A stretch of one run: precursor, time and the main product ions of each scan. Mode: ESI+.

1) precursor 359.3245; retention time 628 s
314.2139  999, 341.2095  137, 296.2742  108, 313.1734  85, 327.2142  45, 195.2046  31, 206.1697  23, 342.1025  21, 233.2882  20, 303.1241  18, 260.0343  18, 188.1678  17, 269.1908  16, 323.3576  15, 257.1493  15, 154.1219  14, 213.1743  13, 209.0968  12

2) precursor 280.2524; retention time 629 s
263.1759  999, 262.2549  344, 245.1568  326, 244.1457  65, 224.1984  45, 169.9349  44, 179.2048  37, 196.2094  35, 161.0857  28, 220.2680  28, 200.2129  27, 137.1006  27, 210.2508  26, 223.2746  25, 163.1015  24, 156.1061  24, 185.1924  23, 146.9831  23

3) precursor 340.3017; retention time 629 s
338.2054  999, 322.2105  486, 240.1328  195, 316.2237  150, 228.1325  120, 194.1149  108, 206.1142  101, 216.0961  84, 246.1458  68, 169.0953  44, 324.9872  39, 298.2106  27, 325.0658  23, 108.9436  21, 216.8769  20, 282.2860  19, 107.0094  19

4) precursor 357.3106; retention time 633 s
312.2576  999, 294.2177  917, 340.1801  468, 339.2007  428, 285.2987  187, 258.2087  123, 311.2714  117, 325.3599  113, 267.1098  91, 270.9242  88, 220.1920  74, 206.1108  74, 190.0580  71, 275.2654  70, 114.8774  55, 299.1821  53, 329.2316  49, 205.0816  47

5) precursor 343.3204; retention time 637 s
325.1895  999, 326.1830  436, 243.1099  375, 280.2461  185, 289.2467  120, 294.1204  110, 271.1863  106, 184.1378  71, 129.1395  67, 278.2428  55, 241.1748  55, 213.1738  54, 296.2497  51, 284.9944  48, 260.8140  48, 298.0002  47, 307.2854  44, 288.2145  38

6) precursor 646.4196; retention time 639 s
369.2140  999, 628.4294  892, 629.4803  593, 375.3555  471, 278.3453  383, 561.2880  306, 583.2355  295, 611.1606  286, 351.0343  243, 313.2147  235, 475.3558  213, 601.3394  213, 448.7336  197, 560.5989  189, 637.3882  176, 336.1057  168, 334.2300  167, 546.3277  167

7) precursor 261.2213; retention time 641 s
243.1794  999, 163.0666  164, 149.0634  122, 177.1130  105, 173.1043  83, 135.0694  77, 187.1024  71, 161.1651  71, 147.0836  51, 159.0930  50, 233.2048  46, 121.1482  38, 201.2407  37, 175.1015  31, 215.2140  30, 153.0930  27, 145.0779  26, 133.0205  24

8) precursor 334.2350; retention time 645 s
316.2444  999, 236.1380  220, 220.1338  141, 260.1289  116, 194.2467  77, 296.2417  72, 234.1142  61, 263.0941  60, 197.1201  45, 233.0502  31, 288.3414  27, 317.1405  23

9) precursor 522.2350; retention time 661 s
449.1314  999, 505.1723  597, 504.2637  312, 466.2342  188, 477.3435  60, 513.3630  53, 478.2226  40, 296.2704  40, 449.7591  33, 514.0423  29, 464.3537  29, 462.2760  28, 201.1119  28, 195.0472  26, 316.2543  23, 486.4614  22, 408.1068  21, 490.4774  20

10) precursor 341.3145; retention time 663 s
279.1801  999, 324.2573  270, 278.2027  179, 325.1357  151, 294.1554  64, 297.1614  41, 128.0475  23, 295.2651  16, 276.2318  12, 296.3538  12, 128.9784  12

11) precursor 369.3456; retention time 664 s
327.0770  999, 227.0457  200, 313.1190  199, 328.0801  134, 257.0558  75, 122.1296  41, 334.2122  36, 136.9824  36, 211.2332  35, 90.0974  33, 114.0868  33, 155.1469  32, 124.8403  32, 112.0648  28

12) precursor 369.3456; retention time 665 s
313.0917  999, 351.3297  443, 327.0772  370, 324.2711  323, 280.3109  220, 227.0983  176, 352.3454  110, 297.2691  82, 281.1010  82, 283.2289  69, 278.3325  62, 306.3335  55, 295.2680  52, 257.1214  47, 309.2412  46, 333.2742  44, 339.0873  37, 315.2556  36

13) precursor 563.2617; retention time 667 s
545.4062  999, 507.0856  798, 544.6187  411, 518.3566  375, 505.4240  368, 284.0904  299, 520.2545  268, 503.3038  251, 531.3425  228, 504.2708  214, 318.3431  201, 519.1796  177, 336.2567  172, 546.3052  171, 487.4188  167, 517.2550  163, 554.2302  153, 451.2948  150

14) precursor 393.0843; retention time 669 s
336.9665  999, 223.0858  117, 375.0855  108, 303.2266  29, 338.0197  28, 376.1727  21, 384.1305  17, 222.2311  15, 263.1960  15, 265.1897  13

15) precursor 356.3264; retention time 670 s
338.1854  999, 322.2505  487, 256.1002  292, 311.2649  260, 269.0327  163, 320.1028  105, 267.9332  91, 186.0481  87, 280.2378  67, 211.9942  66, 302.2645  64, 202.8203  57, 282.2722  56, 294.2543  54, 121.0767  52, 284.1876  50, 266.9973  46, 339.1248  45

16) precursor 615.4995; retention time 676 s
597.4347  999, 528.3144  730, 510.2588  259, 527.6298  211, 242.1242  204, 579.7013  193, 557.4902  130, 530.7860  125, 598.4854  120, 359.2752  115, 318.1301  103, 534.4133  103, 529.4886  92, 359.9940  83, 539.4187  80, 341.2507  77, 481.3826  73, 538.8110  72

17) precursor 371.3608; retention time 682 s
259.0897  999, 315.0897  620, 355.0258  488, 241.0387  338, 128.9660  237, 146.9293  227, 353.2959  176, 172.0727  167, 326.2290  134, 294.2423  93, 329.0222  92, 371.3607  84, 280.1686  77, 226.1302  58, 354.2047  48, 325.2872  42, 111.0211  37, 299.2519  32

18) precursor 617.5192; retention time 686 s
599.4651  999, 600.5366  877, 581.5706  418, 585.4838  140, 571.4586  129, 557.4628  127, 590.9484  121, 533.2576  102, 530.2242  101, 572.1727  92, 339.2839  85, 498.2940  83, 527.3731  83, 455.3536  82, 406.4398  79, 543.3111  75, 274.0257  75, 436.9376  73

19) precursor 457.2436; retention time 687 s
439.3579  999, 156.0836  614, 412.4473  355, 411.4397  298, 448.4021  267, 157.1609  264, 438.3807  221, 397.1775  213, 399.2907  205, 440.3411  186, 343.2337  163, 394.3672  150, 421.3831  128, 422.3290  126, 325.2895  126, 393.2850  117, 219.2060  100, 326.3573  94

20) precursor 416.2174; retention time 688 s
371.1671  999, 399.1894  169, 398.2872  101, 354.2033  36, 356.2460  32, 316.2097  19, 397.3720  16, 283.2245  15, 338.2420  14, 372.3997  11, 353.2966  10

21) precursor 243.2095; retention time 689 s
173.1000  999, 187.1722  628, 201.1562  594, 159.0643  391, 161.0341  334, 147.0609  202, 215.2371  174, 175.1579  158, 131.1635  152, 145.0808  148, 163.1208  132, 135.0504  129, 133.0110  75, 119.0543  59, 177.2009  57, 198.1017  53, 207.0453  46, 81.0387  43

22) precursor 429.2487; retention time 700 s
98.9838  999, 208.9521  503, 359.0269  177, 341.0164  93, 318.9204  90, 149.0441  54, 133.9821  33, 233.0828  31, 167.0535  15, 162.0881  10

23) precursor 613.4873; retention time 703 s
527.2133  999, 356.0652  891, 357.0216  869, 358.0972  809, 596.2675  715, 595.4039  653, 555.3022  434, 509.3520  246, 355.0435  217, 601.4476  191, 283.0265  167, 381.2380  156, 551.2550  149, 528.1776  139, 581.7460  137, 315.2745  134, 281.8829  125, 427.2278  120

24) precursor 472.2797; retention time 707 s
275.0691  999, 206.0713  997, 398.8424  913, 262.0880  903, 324.1295  885, 432.3730  885, 144.1776  813, 113.1192  741

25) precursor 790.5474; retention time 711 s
605.5931  999, 773.5667  789, 692.6235  132, 233.1653  80, 746.4706  75, 349.3018  73, 465.5072  70, 599.5511  57, 604.6281  55, 772.4653  54, 606.3094  48, 734.3400  47, 697.4172  46, 541.5344  44, 686.4606  41, 367.2826  39, 431.2940  39, 703.2930  39

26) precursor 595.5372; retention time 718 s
539.3128  999, 577.4305  531, 586.4128  268, 540.2759  250, 537.4297  244, 578.3593  240, 194.0423  193, 565.2774  158, 538.5491  125, 579.2732  124, 258.1912  121, 455.3640  116, 318.2567  113, 320.3752  102, 297.9700  102, 536.6422  101, 497.3913  90, 551.4011  85

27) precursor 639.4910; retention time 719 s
342.2147  999, 621.4271  670, 320.2087  440, 294.2137  289, 583.3416  104, 277.1797  101, 292.2165  92, 595.2906  84, 622.3223  57, 630.7057  53, 328.0906  53, 310.1977  52, 296.1908  36, 585.2309  36, 414.3548  35, 276.3187  35, 323.1617  32, 432.3282  30

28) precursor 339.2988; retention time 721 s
321.3310  999, 328.0622  246, 243.1049  231, 322.2248  178, 208.0783  174, 275.0976  173, 223.0116  119, 263.0870  116

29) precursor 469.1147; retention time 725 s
413.0570  999, 451.3032  547, 450.2847  377, 184.0769  344, 423.3814  322, 414.1090  251, 452.4480  206, 298.3112  68, 239.2116  67, 424.4357  66, 216.1347  49, 185.0599  44, 455.4559  23, 349.2534  23, 437.3858  22, 397.3637  22, 280.2729  22, 229.1060  20

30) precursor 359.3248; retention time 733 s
296.2978  999, 128.0835  747, 170.0959  645, 279.1955  530, 184.1495  460, 168.1504  308, 186.1102  308, 314.2600  301, 280.2791  272, 149.0466  174, 341.1982  156, 151.0634  146, 278.2892  138, 156.0938  119, 261.2162  103, 133.0497  101, 169.0791  95, 153.0771  92

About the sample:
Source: Mus musculus
MS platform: LTQ Orbitrap Velos
Study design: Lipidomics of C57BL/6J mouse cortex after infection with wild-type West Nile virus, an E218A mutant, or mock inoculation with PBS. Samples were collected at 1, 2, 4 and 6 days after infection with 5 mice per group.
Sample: strain: C57BL/6J; treatment: wild-type West Nile virus; material: brain cortex; method: LC-MS/MS lipidomics, positive mode, C18 150 mm; extract: MPLEx chloroform/methanol, lipid phase; time: 4 days
Dataset: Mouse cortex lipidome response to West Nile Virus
